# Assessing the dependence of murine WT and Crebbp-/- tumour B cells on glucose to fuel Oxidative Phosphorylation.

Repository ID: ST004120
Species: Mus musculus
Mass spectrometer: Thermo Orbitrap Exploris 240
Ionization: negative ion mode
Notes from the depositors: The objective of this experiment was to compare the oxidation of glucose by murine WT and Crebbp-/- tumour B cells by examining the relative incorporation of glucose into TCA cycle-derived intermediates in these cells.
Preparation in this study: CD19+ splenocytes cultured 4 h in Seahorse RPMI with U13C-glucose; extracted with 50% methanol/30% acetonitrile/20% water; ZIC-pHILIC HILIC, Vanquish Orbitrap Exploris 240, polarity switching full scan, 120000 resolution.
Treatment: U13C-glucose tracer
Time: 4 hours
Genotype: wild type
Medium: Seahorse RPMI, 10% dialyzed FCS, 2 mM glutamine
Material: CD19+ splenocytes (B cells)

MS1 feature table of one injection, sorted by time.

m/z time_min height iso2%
270.946 5.86 3.0e5 -
272.944 5.86 2.9e5 -
332.859 5.86 2.3e5 11
330.861 5.86 2.2e5 -
290.007 5.86 1.1e5 -
253.884 5.86 9.2e4 -
269.961 5.86 3.9e4 -
292.005 5.87 1.1e5 -
463.127 5.87 7.4e4 -
222.765 5.87 5.0e4 -
314.849 5.87 3.0e4 -
256.879 5.89 5.2e4 -
168.059 5.89 4.5e4 -
298.046 5.89 3.9e4 -
320.896 5.91 4.0e4 -
331.861 5.91 3.5e4 -
610.212 5.91 3.2e4 -
255.882 5.92 7.5e4 -
271.949 5.92 3.1e4 -
357.094 5.92 3.0e4 -
96.977 5.94 1.3e5 -
165.058 5.94 9.9e4 -
282.098 5.97 3.5e4 -
290.029 6.00 8.8e4 -
156.078 6.00 3.4e4 -
206.047 6.02 5.2e5 -
272.019 6.02 1.1e5 -
312.011 6.02 7.7e4 -
151.061 6.02 4.7e4 -
155.947 6.02 3.1e4 -
165.019 6.03 3.2e5 -
154.947 6.03 2.5e5 -
173.957 6.03 1.5e5 -
174.955 6.03 1.0e5 -
118.051 6.03 7.3e4 -
399.124 6.03 6.3e4 -
292.016 6.03 4.4e4 -
162.960 6.03 3.2e4 -
240.022 6.03 3.0e4 -
288.021 6.05 7.3e4 -
325.144 6.05 6.3e4 -
122.968 6.05 5.2e4 -
134.973 6.05 3.0e4 -
114.056 6.08 3.1e5 -
273.076 6.09 1.1e5 -
194.940 6.09 8.0e4 -
90.971 6.09 7.8e4 -
86.000 6.09 5.6e4 -
224.013 6.14 3.2e5 -
226.010 6.14 8.4e4 -
435.101 6.14 6.0e4 -
171.831 6.14 5.9e4 -
264.005 6.14 5.2e4 -
166.061 6.14 3.6e4 -
227.057 6.14 3.3e4 -
316.880 6.16 3.8e4 -
169.051 6.16 3.0e4 -
140.072 6.17 1.4e5 -
523.996 6.17 5.7e4 -
74.962 6.17 5.0e4 -
172.830 6.17 4.6e4 -
137.987 6.17 4.3e4 -
179.035 6.17 3.9e4 -
189.040 6.17 3.7e4 -
326.125 6.19 4.6e4 -
173.829 6.19 3.9e4 -
166.023 6.19 3.1e4 -
169.834 6.20 2.3e5 -
215.056 6.20 1.5e5 -
243.087 6.20 9.5e4 -
542.007 6.20 5.0e4 -
126.056 6.20 3.7e4 -
388.877 6.20 3.7e4 -
446.019 6.20 3.3e4 -
235.170 6.20 3.0e4 -
372.864 6.20 3.0e4 -
310.130 6.22 1.5e5 -
273.101 6.22 1.2e5 -
83.025 6.22 4.3e4 -
544.004 6.22 3.9e4 -
190.036 6.22 3.8e4 -
217.066 6.22 3.4e4 -
312.145 6.22 3.3e4 -
201.040 6.22 3.1e4 -
124.040 6.22 3.1e4 -
212.928 6.23 2.3e5 -
173.009 6.23 1.4e5 -
668.233 6.23 1.2e5 52
311.114 6.23 7.5e4 -
308.057 6.23 7.2e4 -
168.836 6.23 6.1e4 -
210.983 6.23 5.6e4 -
329.124 6.23 5.2e4 -
316.140 6.23 3.9e4 -
212.093 6.23 2.9e4 -
417.180 6.25 6.2e5 31
515.104 6.25 3.3e5 77
136.892 6.25 3.2e5 -
147.030 6.25 2.2e5 -
268.901 6.25 1.9e5 -
346.879 6.25 1.3e5 -
201.077 6.25 1.2e5 -
226.013 6.25 1.2e5 -
575.059 6.25 1.2e5 -
135.895 6.25 1.2e5 -
294.993 6.25 1.2e5 -
171.832 6.25 1.2e5 -
242.103 6.25 1.1e5 -
270.898 6.25 1.1e5 -
290.906 6.25 1.0e5 -
133.051 6.25 9.9e4 -
215.092 6.25 9.5e4 -
229.072 6.25 9.5e4 -
365.968 6.25 9.2e4 -
328.169 6.25 8.6e4 -
728.189 6.25 7.8e4 -
422.159 6.25 7.4e4 -
164.035 6.25 7.2e4 -
162.842 6.25 7.0e4 -
216.088 6.25 5.7e4 -
329.153 6.25 4.9e4 -
150.887 6.25 4.9e4 -
189.077 6.25 4.7e4 -
141.029 6.25 4.5e4 -
203.056 6.25 4.3e4 -
269.901 6.25 4.2e4 -
217.108 6.25 3.5e4 -
198.077 6.25 3.4e4 -
145.014 6.25 3.3e4 -
226.929 6.25 3.0e4 -
223.109 6.25 2.9e4 -
457.145 6.26 4.8e5 43
287.912 6.26 3.5e5 42
364.889 6.26 2.2e5 58
233.924 6.26 1.4e5 -
573.062 6.26 1.3e5 -
234.921 6.26 8.1e4 -
726.192 6.26 8.1e4 -
319.990 6.26 7.0e4 -
419.933 6.26 6.7e4 -
519.097 6.26 6.3e4 -
275.098 6.26 5.0e4 -
650.139 6.26 3.1e4 -
304.016 6.28 6.4e5 73
390.886 6.28 2.0e5 -
130.957 6.28 1.9e5 -
275.935 6.28 1.6e5 -
188.093 6.28 1.6e5 -
132.954 6.28 8.6e4 -
244.119 6.28 5.5e4 -
377.948 6.28 4.8e4 -
389.889 6.28 4.6e4 -
204.051 6.28 4.1e4 -
244.023 6.28 3.8e4 -
635.015 6.28 3.3e4 -
245.067 6.28 3.3e4 -
239.004 6.28 3.2e4 -
311.912 6.29 5.8e5 -
336.898 6.29 4.4e5 13
258.921 6.29 4.1e5 -
361.974 6.29 2.2e5 -
135.030 6.29 1.7e5 -
308.010 6.29 9.6e4 -
259.921 6.29 9.1e4 -
392.883 6.29 8.2e4 -
423.927 6.29 6.4e4 -
633.018 6.29 6.3e4 -
260.918 6.29 4.8e4 -
379.945 6.29 4.2e4 -
631.021 6.29 3.7e4 -
202.072 6.29 3.1e4 -
276.932 6.31 6.4e5 -
363.971 6.31 2.4e5 -
106.041 6.31 2.1e5 -
139.043 6.31 1.3e5 -
421.930 6.31 1.0e5 -
207.072 6.31 7.6e4 -
321.987 6.31 5.8e4 -
577.056 6.31 5.5e4 -
228.009 6.31 4.4e4 -
330.166 6.31 3.9e4 -
119.947 6.31 3.9e4 -
134.866 6.31 3.8e4 -
155.911 6.31 3.7e4 -
195.811 6.32 3.9e5 -
199.805 6.32 2.9e5 -
205.075 6.32 2.1e5 -
380.905 6.32 1.3e5 -
257.925 6.32 1.2e5 -
434.892 6.32 1.1e5 -
335.902 6.32 1.0e5 -
250.050 6.32 1.0e5 -
396.865 6.32 8.2e4 -
152.884 6.32 6.3e4 -
391.885 6.32 5.7e4 -
347.138 6.32 5.7e4 -
247.057 6.32 4.9e4 -
786.147 6.32 4.7e4 -
357.954 6.32 4.7e4 -
531.077 6.32 3.1e4 -
210.842 6.32 3.0e4 -
277.931 6.34 1.2e5 -
334.913 6.34 1.1e5 -
316.902 6.34 8.5e4 -
433.896 6.34 7.5e4 -
138.033 6.34 6.7e4 -
436.889 6.34 6.2e4 -
414.876 6.34 5.8e4 -
110.899 6.34 5.2e4 -
302.928 6.34 4.3e4 -
174.077 6.34 3.9e4 -
112.015 6.34 3.3e4 -
196.062 6.34 3.1e4 -
306.076 6.34 3.1e4 -
406.902 6.36 1.9e5 -
440.872 6.36 1.7e5 26
174.947 6.36 1.5e5 -
132.946 6.36 1.1e5 -
118.051 6.36 1.0e5 -
278.928 6.36 7.6e4 -
439.876 6.36 7.4e4 -
96.968 6.36 6.4e4 -
435.893 6.36 5.5e4 -
233.935 6.36 5.5e4 -
134.943 6.36 4.4e4 -
518.850 6.36 4.2e4 -
352.064 6.36 4.2e4 -
354.061 6.36 4.1e4 -
242.961 6.36 4.0e4 -
415.913 6.36 3.5e4 -
379.909 6.37 6.1e4 -
200.951 6.37 5.2e4 -
355.957 6.37 4.8e4 -
357.915 6.37 4.7e4 -
458.883 6.37 4.6e4 -
358.912 6.37 4.6e4 -
484.879 6.37 3.5e4 -
169.123 6.37 3.4e4 -
174.009 6.37 3.2e4 -
483.883 6.37 3.1e4 -
180.067 6.39 1.3e5 -
356.915 6.39 1.0e5 -
146.867 6.39 5.8e4 -
108.902 6.39 5.5e4 -
215.033 6.39 5.5e4 -
158.040 6.39 3.9e4 -
152.872 6.39 3.1e4 -
223.050 6.39 3.1e4 -
334.920 6.39 3.0e4 -
178.054 6.40 7.1e4 -
224.040 6.40 6.8e4 -
221.053 6.40 6.5e4 -
184.109 6.40 4.8e4 -
241.965 6.40 3.3e4 -
78.959 6.42 6.2e4 -
198.934 6.42 4.0e4 -
234.931 6.43 2.0e5 -
346.891 6.43 1.2e5 -
253.942 6.43 8.5e4 -
144.870 6.43 6.3e4 -
784.150 6.43 4.8e4 -
246.049 6.43 4.4e4 -
391.026 6.43 4.2e4 -
235.931 6.43 3.8e4 -
292.069 6.45 2.5e5 -
251.945 6.45 1.3e5 -
111.020 6.45 1.3e5 -
156.043 6.45 8.6e4 -
198.061 6.45 5.7e4 -
355.984 6.46 5.1e4 -
278.938 6.46 4.9e4 -
246.065 6.46 3.9e4 -
461.990 6.46 3.1e4 -
198.954 6.48 6.1e5 -
785.669 6.48 4.6e4 -
803.335 6.48 3.4e4 -
196.075 6.49 8.6e4 -
785.003 6.49 6.4e4 -
784.337 6.49 6.4e4 -
348.888 6.49 6.2e4 -
640.332 6.49 4.8e4 -
676.334 6.49 4.4e4 -
801.338 6.49 4.2e4 -
408.525 6.49 3.2e4 -
659.056 6.49 3.1e4 -
252.942 6.51 4.7e5 -
836.675 6.51 9.9e4 -
695.333 6.51 9.4e4 -
694.002 6.51 8.3e4 -
462.989 6.51 8.0e4 -
165.021 6.51 7.2e4 -
840.004 6.51 7.0e4 -
329.483 6.51 6.6e4 -
802.671 6.51 5.9e4 -
498.325 6.51 4.7e4 -
766.669 6.51 3.9e4 -
300.026 6.51 3.9e4 -
786.335 6.51 3.6e4 -
146.082 6.51 3.6e4 -
174.964 6.51 3.2e4 -
839.657 6.51 3.0e4 -
694.667 6.53 1.1e5 -
144.970 6.53 1.0e5 -
96.972 6.53 9.5e4 -
693.336 6.53 9.0e4 -
301.983 6.53 5.1e4 -
659.997 6.53 4.8e4 -
490.489 6.53 4.5e4 -
692.670 6.53 4.4e4 -
515.992 6.53 4.3e4 -
497.659 6.53 4.0e4 -
835.343 6.53 4.0e4 -
199.970 6.53 4.0e4 -
222.080 6.53 3.8e4 -
658.000 6.53 3.0e4 -
804.667 6.53 3.0e4 -
436.487 6.53 3.0e4 -
142.973 6.54 3.0e5 -
140.976 6.54 3.0e5 -
70.946 6.54 3.0e5 -
72.943 6.54 2.7e5 -
195.976 6.54 2.5e5 -
193.979 6.54 2.0e5 -
90.019 6.54 1.8e5 -
87.973 6.54 1.6e5 -
197.973 6.54 1.5e5 -
89.970 6.54 1.1e5 -
695.999 6.54 1.1e5 -
127.015 6.54 1.0e5 -
837.340 6.54 7.4e4 -
498.990 6.54 6.8e4 -
356.983 6.54 6.6e4 -
123.949 6.54 6.2e4 -
330.481 6.54 6.1e4 -
697.330 6.54 6.0e4 -
248.979 6.54 6.0e4 -
328.484 6.54 5.8e4 -
125.946 6.54 5.8e4 -
123.048 6.54 5.5e4 -
623.996 6.54 5.5e4 -
783.672 6.54 5.0e4 -
121.033 6.54 4.9e4 -
250.976 6.54 4.6e4 -
246.065 6.54 4.2e4 -
106.923 6.54 4.0e4 -
676.999 6.54 3.9e4 -
786.999 6.54 3.8e4 -
784.005 6.54 3.4e4 -
800.673 6.54 3.3e4 -
327.486 6.54 3.2e4 -
489.491 6.54 2.9e4 -
112.999 6.56 2.3e5 -
162.982 6.56 1.6e5 -
119.035 6.56 1.2e5 -
838.006 6.56 1.2e5 -
102.020 6.56 1.1e5 -
213.077 6.56 1.0e5 -
836.009 6.56 8.5e4 -
838.672 6.56 8.1e4 -
696.664 6.56 6.9e4 -
72.993 6.56 6.7e4 -
199.954 6.56 6.6e4 -
74.940 6.56 6.2e4 -
303.980 6.56 5.4e4 -
354.986 6.56 5.0e4 -
286.880 6.56 4.8e4 -
464.986 6.56 4.8e4 -
802.005 6.56 4.3e4 -
678.996 6.56 4.3e4 -
90.011 6.56 4.1e4 -
500.322 6.56 3.9e4 -
236.096 6.56 3.7e4 -
158.082 6.56 3.5e4 -
246.982 6.56 3.4e4 -
108.920 6.56 3.4e4 -
254.939 6.57 2.0e5 -
197.958 6.57 1.7e5 -
116.035 6.57 1.4e5 -
839.338 6.57 7.7e4 -
105.019 6.57 7.5e4 -
216.965 6.57 7.4e4 -
145.051 6.57 7.3e4 -
108.029 6.57 6.3e4 -
288.877 6.57 3.9e4 -
88.004 6.59 4.7e5 -
117.019 6.59 4.7e5 -
128.035 6.59 3.3e5 -
112.986 6.59 2.3e5 -
131.035 6.59 1.5e5 -
130.889 6.59 1.1e5 -
133.052 6.59 1.0e5 -
236.928 6.59 7.3e4 -
118.993 6.59 6.8e4 -
100.971 6.59 3.9e4 -
134.036 6.59 3.0e4 -
87.009 6.60 5.5e5 -
211.001 6.60 2.5e5 -
378.134 6.60 1.8e5 -
216.018 6.60 1.7e5 -
406.902 6.60 1.7e5 -
